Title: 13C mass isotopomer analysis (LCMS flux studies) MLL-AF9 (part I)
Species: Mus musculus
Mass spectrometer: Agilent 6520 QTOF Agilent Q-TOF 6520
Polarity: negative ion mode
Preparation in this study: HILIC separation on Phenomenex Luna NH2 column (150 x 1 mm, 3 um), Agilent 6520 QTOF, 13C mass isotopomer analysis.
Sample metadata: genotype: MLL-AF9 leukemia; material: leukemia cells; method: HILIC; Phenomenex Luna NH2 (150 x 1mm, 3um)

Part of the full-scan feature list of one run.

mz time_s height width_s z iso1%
562.586 672 1.3e3 34 - -
94.925 673 4.5e3 48 - -
560.589 673 1.7e3 34 - -
558.592 673 1.2e3 31 - -
444.672 674 2.3e3 41 - -
442.675 674 2.1e3 37 - -
502.631 674 2.0e3 31 - -
272.794 675 2.6e3 43 - -
328.755 675 2.1e3 43 - -
504.628 675 1.6e3 32 - -
305.022 675 1.5e3 21 - -
386.714 675 1.3e3 37 - -
150.885 676 4.2e3 51 - -
210.841 676 2.2e3 46 - -
223.021 676 1.6e3 34 - -
836.541 676 1.6e3 7 - -
299.012 676 1.5e3 21 - -
446.668 676 1.5e3 29 - -
500.634 677 1.6e3 32 - -
438.214 677 1.5e3 12 - -
384.717 678 1.7e3 26 - -
329.920 679 1.8e3 12 - -
364.886 680 1.2e3 8 - -
116.972 681 4.6e3 50 - -
673.486 681 1.3e3 9 - -
142.020 684 2.2e3 53 - -
194.955 685 1.3e3 31 - -
334.125 686 2.0e3 16 1 22
345.090 686 1.7e3 25 - -
173.005 686 1.3e3 9 - -
118.969 687 1.8e3 48 - -
257.817 687 1.2e3 37 - -
331.918 688 2.4e3 136 - -
332.915 690 4.0e3 144 - -
275.932 690 1.3e3 9 - -
299.009 692 1.3e3 7 - -
168.912 693 1.5e3 44 - -
161.054 693 1.2e3 13 - -
165.039 695 2.9e3 12 - -
333.135 695 1.2e3 5 - -
290.077 695 1.2e3 7 - -
673.481 697 1.5e3 85 - -
820.578 698 1.5e3 8 - -
302.999 701 1.9e3 8 - -
191.066 702 2.9e3 7 - -
171.006 702 1.6e3 8 - -
233.923 704 3.6e3 90 - -
232.092 704 1.5e3 7 - -
310.901 705 2.2e3 28 - -
218.076 705 1.3e3 7 - -
257.817 705 1.3e3 18 - -
179.055 706 3.4e3 8 1 16
233.075 706 2.1e3 8 - -
298.027 706 1.3e3 10 - -
210.934 707 3.5e3 9 - -
377.000 707 1.6e3 7 - -
177.036 707 1.2e3 8 - -
299.022 708 5.7e3 10 1 19
292.890 708 2.5e3 99 1 29
772.499 708 1.2e3 24 - -
364.888 709 1.7e3 39 1 31
818.589 710 4.2e3 173 - -
1066.322 710 1.4e3 17 - -
345.090 713 1.8e3 4 - -
669.456 715 1.7e3 13 - -
854.502 715 1.4e3 115 - -
312.112 716 1.8e3 11 - -
747.514 716 1.4e3 61 - -
378.240 717 2.2e3 15 - -
391.284 717 1.3e3 9 - -
312.109 718 2.0e3 12 - -
173.008 719 1.6e3 6 - -
674.198 719 1.3e3 101 - -
863.563 721 1.8e3 165 - -
380.907 722 1.4e3 58 - -
377.001 722 1.2e3 9 - -
819.592 724 2.3e3 162 - -
328.060 724 2.2e3 9 - -
198.953 726 2.3e3 146 - -
173.956 726 1.3e3 29 - -
260.918 727 3.4e3 140 - -
248.044 727 1.7e3 54 - -
299.018 730 1.4e3 16 - -
507.205 732 2.3e3 11 1 23
852.506 733 1.7e3 134 - -
329.921 735 2.3e3 101 - -
797.547 735 1.8e3 176 - -
289.054 735 1.2e3 10 - -
445.130 736 1.4e3 13 - -
214.913 737 2.5e3 74 - -
209.077 737 1.2e3 6 - -
311.909 738 2.4e3 92 - -
330.080 739 1.8e3 56 - -
465.154 740 1.9e3 56 - -
287.910 740 1.4e3 51 - -
324.092 740 1.3e3 7 - -
196.903 741 2.1e3 87 - -
283.068 742 4.3e3 8 - -
289.061 742 1.8e3 12 - -
151.028 742 1.5e3 12 - -
613.392 742 1.3e3 17 - -
745.556 742 1.2e3 93 - -
261.057 743 1.8e3 20 - -
284.074 743 1.5e3 9 - -
391.025 743 1.2e3 7 - -
501.261 743 1.2e3 37 - -
282.065 743 1.2e3 12 - -
288.060 744 3.0e3 9 - -
465.146 744 2.0e3 37 - -
271.158 744 1.4e3 25 - -
389.121 745 1.4e3 43 - -
267.071 746 4.6e3 9 - -
326.035 746 1.5e3 32 - -
515.279 746 1.4e3 24 - -
270.939 746 1.2e3 12 - -
276.049 746 1.2e3 63 - -
820.578 747 1.7e3 177 1 66
306.072 749 1.4e3 40 - -
599.378 749 1.2e3 17 - -
274.140 750 2.5e3 12 - -
444.227 750 1.2e3 14 - -
345.088 751 3.0e3 48 - -
330.083 751 1.9e3 13 - -
585.361 751 1.5e3 17 - -
231.061 752 1.8e3 29 - -
399.051 752 1.8e3 31 - -
211.077 752 1.5e3 31 - -
313.907 753 2.4e3 95 - -
769.535 753 1.7e3 75 - -
303.077 753 1.3e3 58 - -
248.043 754 1.7e3 23 - -
445.130 754 1.4e3 10 - -
285.097 754 1.4e3 59 - -
174.106 756 3.1e3 37 - -
317.096 756 1.5e3 44 - -
271.100 756 1.4e3 11 - -
347.088 757 1.7e3 36 - -
503.271 757 1.3e3 47 - -
515.151 757 1.3e3 43 - -
470.253 758 2.0e3 60 - -
124.014 759 4.1e3 8 - -
796.545 760 4.2e3 250 - -
209.079 761 2.8e3 38 - -
210.931 762 5.6e3 86 - -
276.931 762 3.8e3 122 - -
193.038 763 1.5e3 14 - -
173.956 764 1.5e3 35 - -
174.955 764 1.4e3 62 - -
331.102 765 2.2e3 46 - -
209.933 765 1.9e3 68 - -
318.886 765 1.2e3 40 - -
194.953 766 1.6e3 26 - -
126.905 766 1.2e3 34 - -
472.247 767 1.3e3 55 - -
259.920 768 5.0e3 128 - -
314.905 768 3.7e3 156 - -
159.844 768 3.0e3 56 - -
345.087 768 3.0e3 14 - -
192.957 769 4.4e3 130 - -
515.282 769 1.4e3 17 - -
503.266 769 1.3e3 36 - -
314.907 770 3.7e3 7 - -
136.937 770 2.0e3 11 - -
335.901 770 1.9e3 46 - -
445.133 770 1.3e3 23 - -
489.270 770 1.3e3 58 - -
440.871 770 1.2e3 46 - -
234.922 771 3.4e3 94 1 14
173.957 771 1.7e3 21 - -
640.280 771 1.6e3 153 - -
579.077 771 1.4e3 54 - -
136.935 772 2.7e3 61 - -
356.992 772 1.9e3 53 - -
310.901 772 1.5e3 21 - -
168.911 772 1.2e3 10 - -
161.841 773 3.1e3 49 - -
148.862 774 2.7e3 88 - -
327.028 774 2.1e3 13 - -
388.131 774 2.1e3 9 - -
522.110 774 1.5e3 87 - -
194.954 774 1.4e3 12 - -
218.005 774 1.3e3 84 - -
326.033 776 1.3e3 10 - -
304.065 776 1.2e3 43 - -
211.969 779 3.6e3 8 - -
263.911 779 1.3e3 6 - -
303.017 780 4.1e3 5 - -
154.011 780 2.8e3 8 - -
309.030 780 2.7e3 7 - -
436.052 780 2.1e3 5 - -
891.607 780 1.9e3 8 1 56
71.014 781 4.6e3 8 - -
117.010 781 1.8e3 8 - -
116.012 781 1.7e3 6 - -
229.997 781 1.6e3 7 - -
323.044 782 3.3e3 7 - -
450.067 782 1.9e3 4 - -
317.033 783 5.0e3 5 - -
323.049 785 3.2e3 7 - -
169.031 787 1.8e3 14 - -
